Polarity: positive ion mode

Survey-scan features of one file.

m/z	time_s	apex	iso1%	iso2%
298.867	6	1.2e1	-	-
153.964	7	6.1e0	-	-
144.998	7	5.1e0	-	-
281.057	9	1.8e1	-	-
119.977	9	3.1e0	-	-
101.507	10	6.4e0	-	-
451.771	10	4.1e0	-	-
155.011	11	6.1e0	-	-
141.992	12	1.6e1	-	-
108.968	12	1.0e1	-	-
442.795	12	7.1e0	-	-
221.092	12	5.1e0	-	-
511.704	13	3.0e0	-	-
117.938	15	1.1e1	-	-
299.871	16	9.1e0	-	-
304.869	16	8.1e0	-	-
403.838	17	7.1e0	-	-
124.961	18	1.1e1	-	-
185.988	19	1.7e1	-	-
183.974	19	9.1e0	-	-
452.797	19	6.1e0	-	-
119.967	21	9.1e0	-	-
163.948	21	8.1e0	-	-
112.961	21	6.1e0	-	-
146.963	22	1.7e1	-	-
102.965	23	1.2e1	-	-
159.970	23	5.1e0	-	-
665.578	23	4.1e0	-	-
432.765	24	4.1e0	-	-
267.907	25	1.2e1	-	-
298.095	25	1.0e1	-	-
195.921	25	9.1e0	-	-
108.966	25	9.0e0	-	-
155.970	25	7.1e0	-	-
100.962	27	1.4e1	-	-
183.980	28	7.1e0	-	-
448.787	28	5.6e0	-	-
101.510	29	1.1e1	-	-
100.017	29	8.7e0	-	-
252.869	29	8.1e0	-	-
153.960	29	7.1e0	-	-
378.847	29	5.1e0	-	-
101.010	29	5.1e0	-	-
128.957	30	1.5e1	-	-
158.009	30	8.8e0	-	-
100.978	30	7.0e0	-	-
153.130	30	5.1e0	-	-
102.969	31	1.1e1	-	-
113.964	31	1.1e1	-	-
510.733	31	5.1e0	-	-
135.947	31	4.1e0	-	-
138.979	33	1.8e1	-	-
109.979	33	5.1e0	-	-
298.871	34	1.3e1	-	-
236.945	34	7.1e0	-	-
161.971	35	1.8e1	-	-
117.938	35	1.3e1	-	-
133.981	35	1.1e1	-	-
110.984	35	6.5e0	-	-
102.507	35	4.1e0	-	-
126.974	36	1.1e1	-	-
332.883	37	6.1e0	-	-
329.857	37	4.1e0	-	-
100.013	39	9.1e0	-	-
223.067	40	1.1e1	-	-
110.012	60	9.1e0	-	-
499.024	61	1.3e1	-	-
128.035	61	8.9e0	-	-
297.088	62	1.8e1	-	-
535.070	62	1.2e1	-	-
138.987	65	5.1e0	-	-
154.971	66	1.4e1	-	-
182.965	66	1.2e1	-	-
223.067	68	1.1e1	-	-
229.976	68	7.4e0	-	-
195.934	69	1.7e1	-	-
343.984	69	1.4e1	-	-
159.084	69	7.1e0	-	-
153.134	70	6.1e0	-	-
160.957	71	1.9e1	-	-
256.086	71	1.7e1	-	-
298.088	71	1.1e1	-	-
182.973	72	1.7e1	-	-
493.997	72	1.3e1	-	-
110.010	72	1.1e1	-	-
146.964	72	8.1e0	-	-
114.961	73	1.5e1	-	-
130.972	74	9.1e0	-	-
103.970	75	6.1e0	-	-
116.070	77	1.2e1	-	-
110.013	77	9.1e0	-	-
343.003	78	8.1e0	-	-
281.058	80	1.9e1	-	-
126.972	80	1.1e1	-	-
141.994	80	9.2e0	-	-
380.863	80	7.1e0	-	-
140.956	81	1.7e1	-	-
160.952	81	1.7e1	-	-
133.062	81	1.5e1	-	-
326.990	81	1.3e1	-	-
